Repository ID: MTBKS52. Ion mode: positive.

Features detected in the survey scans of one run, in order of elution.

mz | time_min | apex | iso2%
186.970 | 13.18 | 3.6e1 | -
182.962 | 13.18 | 3.0e1 | -
112.515 | 13.18 | 2.7e1 | -
241.882 | 13.19 | 2.4e1 | -
111.518 | 13.22 | 5.6e1 | -
125.967 | 13.22 | 1.2e1 | -
111.977 | 13.22 | 8.1e0 | -
130.007 | 13.23 | 9.7e0 | -
144.976 | 13.23 | 1.2e1 | -
113.967 | 13.24 | 2.3e1 | -
337.263 | 13.25 | 4.7e1 | -
263.237 | 13.26 | 1.2e1 | -
159.967 | 13.27 | 6.1e0 | -
186.972 | 13.28 | 4.4e1 | -
165.983 | 13.30 | 1.8e1 | -
143.959 | 13.31 | 5.3e1 | -
140.995 | 13.31 | 3.9e1 | -
101.007 | 13.31 | 1.4e1 | -
137.964 | 13.31 | 1.3e1 | -
112.516 | 13.32 | 3.8e1 | -
113.967 | 13.33 | 2.2e1 | -
101.067 | 13.33 | 1.4e1 | -
435.244 | 13.34 | 1.2e1 | -
153.962 | 13.34 | 1.2e1 | -
129.999 | 13.34 | 9.1e0 | -
100.009 | 13.34 | 1.9e1 | -
145.954 | 13.35 | 2.1e1 | -
366.375 | 13.35 | 8.6e0 | -
141.955 | 13.36 | 2.6e1 | -
241.881 | 13.36 | 2.3e1 | -
244.888 | 13.36 | 8.1e0 | -
101.072 | 13.37 | 2.0e1 | -
223.990 | 13.37 | 1.9e1 | -
113.016 | 13.38 | 3.7e1 | -
128.949 | 13.38 | 1.2e1 | -
140.992 | 13.39 | 3.9e1 | -
114.012 | 13.39 | 1.0e1 | -
115.962 | 13.40 | 3.1e1 | -
243.882 | 13.41 | 3.9e1 | -
140.958 | 13.42 | 1.1e1 | -
100.954 | 13.42 | 1.0e1 | -
117.963 | 13.43 | 1.0e1 | -
165.986 | 13.44 | 1.7e1 | -
111.981 | 13.44 | 9.2e0 | -
143.957 | 13.45 | 4.6e1 | -
158.963 | 13.45 | 2.3e1 | -
113.012 | 13.45 | 3.5e1 | -
417.231 | 13.45 | 1.8e1 | -
113.963 | 13.46 | 2.8e1 | -
241.884 | 13.46 | 2.0e1 | -
117.957 | 13.46 | 1.2e1 | -
466.399 | 13.47 | 1.0e1 | -
258.894 | 13.47 | 1.0e1 | -
146.979 | 13.47 | 7.1e0 | -
112.515 | 13.49 | 3.5e1 | -
270.099 | 13.50 | 3.1e1 | -
158.960 | 13.50 | 2.5e1 | -
167.987 | 13.50 | 7.1e0 | -
145.950 | 13.51 | 2.2e1 | -
102.091 | 13.51 | 7.1e0 | -
639.119 | 13.53 | 1.7e1 | -
128.948 | 13.53 | 9.1e0 | -
286.893 | 13.53 | 6.1e0 | -
100.013 | 13.54 | 1.9e1 | -
509.280 | 13.54 | 1.8e1 | -
484.274 | 13.54 | 1.7e1 | -
137.964 | 13.54 | 9.1e0 | -
101.066 | 13.56 | 1.6e1 | -
114.013 | 13.56 | 1.0e1 | -
580.219 | 13.57 | 1.0e1 | -
541.176 | 13.59 | 4.5e1 | -
607.136 | 13.59 | 6.1e0 | -
302.970 | 13.60 | 5.5e1 | -
271.591 | 13.60 | 1.0e1 | -
143.957 | 13.61 | 4.1e1 | -
115.964 | 13.61 | 2.5e1 | -
158.965 | 13.61 | 1.8e1 | -
101.070 | 13.61 | 1.7e1 | -
290.608 | 13.62 | 3.8e1 | -
487.350 | 13.62 | 1.6e1 | -
641.094 | 13.62 | 9.0e0 | -
146.982 | 13.62 | 8.1e0 | -
385.290 | 13.62 | 6.1e0 | -
110.018 | 13.63 | 2.1e1 | -
338.273 | 13.63 | 1.0e1 | -
965.518 | 13.64 | 3.8e1 | -
484.275 | 13.64 | 3.2e1 | -
578.180 | 13.65 | 1.9e1 | -
291.606 | 13.65 | 1.5e1 | -
417.244 | 13.65 | 1.2e1 | -
145.955 | 13.66 | 2.1e1 | -
117.962 | 13.66 | 1.1e1 | -
101.005 | 13.66 | 1.1e1 | -
243.882 | 13.67 | 2.8e1 | -
542.179 | 13.67 | 1.8e1 | -
491.268 | 13.67 | 1.7e1 | -
966.514 | 13.67 | 1.5e1 | -
438.379 | 13.67 | 1.1e1 | -
286.902 | 13.67 | 1.0e1 | -
541.168 | 13.67 | 3.8e1 | -
537.180 | 13.67 | 2.4e1 | -
113.966 | 13.67 | 1.9e1 | -
165.985 | 13.67 | 1.9e1 | -
270.093 | 13.68 | 5.2e1 | -
271.092 | 13.68 | 2.9e1 | -
270.590 | 13.68 | 1.5e1 | -
614.470 | 13.68 | 8.1e0 | -
302.971 | 13.69 | 5.3e1 | -
304.972 | 13.69 | 2.6e1 | -
112.088 | 13.70 | 7.7e0 | -
1022.412 | 13.70 | 7.1e0 | -
506.248 | 13.71 | 2.2e1 | -
100.010 | 13.71 | 1.8e1 | -
101.505 | 13.71 | 1.4e1 | -
543.159 | 13.71 | 1.2e1 | -
114.013 | 13.71 | 1.1e1 | -
282.895 | 13.71 | 8.1e0 | -
540.186 | 13.72 | 2.6e1 | -
408.357 | 13.72 | 9.1e0 | -
335.279 | 13.72 | 9.1e0 | -
536.182 | 13.72 | 1.3e1 | -
291.601 | 13.73 | 1.4e1 | -
848.604 | 13.73 | 7.1e0 | -
158.002 | 13.73 | 7.0e0 | -
223.982 | 13.74 | 1.9e1 | -
117.959 | 13.74 | 1.5e1 | -
101.070 | 13.75 | 2.2e1 | -
185.989 | 13.75 | 8.1e0 | -
113.516 | 13.75 | 6.9e0 | -
291.102 | 13.76 | 9.1e0 | -
313.248 | 13.76 | 7.1e0 | -
300.983 | 13.77 | 8.5e0 | -
149.020 | 13.77 | 8.1e0 | -
336.315 | 13.78 | 2.2e1 | -
100.013 | 13.78 | 1.7e1 | -
422.364 | 13.78 | 1.6e1 | -
178.988 | 13.78 | 8.3e0 | -
102.085 | 13.78 | 6.5e0 | -
141.979 | 13.80 | 4.3e1 | -
154.963 | 13.80 | 1.4e1 | -
540.436 | 13.80 | 1.0e1 | -
517.371 | 13.80 | 7.9e0 | -
245.876 | 13.81 | 2.4e1 | -
114.015 | 13.81 | 8.9e0 | -
167.988 | 13.81 | 7.1e0 | -
223.989 | 13.82 | 2.2e1 | -
186.974 | 13.83 | 3.9e1 | -
145.949 | 13.83 | 2.2e1 | -
101.505 | 13.83 | 1.3e1 | -
243.883 | 13.83 | 5.2e1 | -
182.964 | 13.83 | 3.6e1 | -
141.956 | 13.84 | 2.5e1 | -
746.536 | 13.84 | 1.5e1 | -
140.996 | 13.86 | 3.9e1 | -
245.881 | 13.86 | 2.0e1 | -
100.009 | 13.86 | 1.7e1 | -
482.384 | 13.86 | 1.1e1 | -
112.964 | 13.86 | 7.3e0 | -
154.990 | 13.87 | 1.1e1 | -
137.964 | 13.87 | 1.0e1 | -
340.354 | 13.88 | 2.1e1 | -
702.520 | 13.88 | 1.4e1 | -
730.541 | 13.88 | 1.0e1 | -
153.955 | 13.88 | 7.1e0 | -
380.323 | 13.89 | 1.0e1 | -
140.957 | 13.89 | 1.1e1 | -
201.967 | 13.89 | 7.2e0 | -
142.988 | 13.90 | 1.7e1 | -
422.373 | 13.90 | 1.4e1 | -
622.618 | 13.90 | 7.1e0 | -
101.508 | 13.91 | 1.3e1 | -
790.557 | 13.91 | 7.1e0 | -
127.966 | 13.92 | 7.1e0 | -
113.512 | 13.92 | 6.9e0 | -
408.357 | 13.93 | 1.6e1 | -
128.946 | 13.93 | 1.2e1 | -
186.976 | 13.95 | 3.7e1 | -
112.516 | 13.95 | 3.6e1 | -
114.014 | 13.95 | 1.0e1 | -
111.973 | 13.95 | 8.8e0 | -
401.277 | 13.95 | 8.1e0 | -
142.995 | 13.97 | 1.5e1 | -
590.538 | 13.97 | 8.1e0 | -
128.953 | 13.99 | 1.2e1 | -
564.528 | 13.99 | 7.1e0 | -
101.072 | 14.00 | 2.5e1 | -
245.879 | 14.00 | 2.3e1 | -
165.986 | 14.00 | 2.1e1 | -
182.193 | 14.00 | 1.0e1 | -
153.951 | 14.00 | 8.1e0 | -
540.451 | 14.00 | 8.1e0 | -
140.993 | 14.01 | 3.9e1 | -
102.503 | 14.01 | 6.1e0 | -
243.886 | 14.02 | 4.7e1 | -
182.960 | 14.02 | 3.0e1 | -
584.475 | 14.02 | 7.1e0 | -
599.373 | 14.02 | 7.1e0 | -
658.498 | 14.03 | 1.0e1 | -
182.189 | 14.05 | 1.4e1 | -
380.320 | 14.05 | 9.9e0 | -
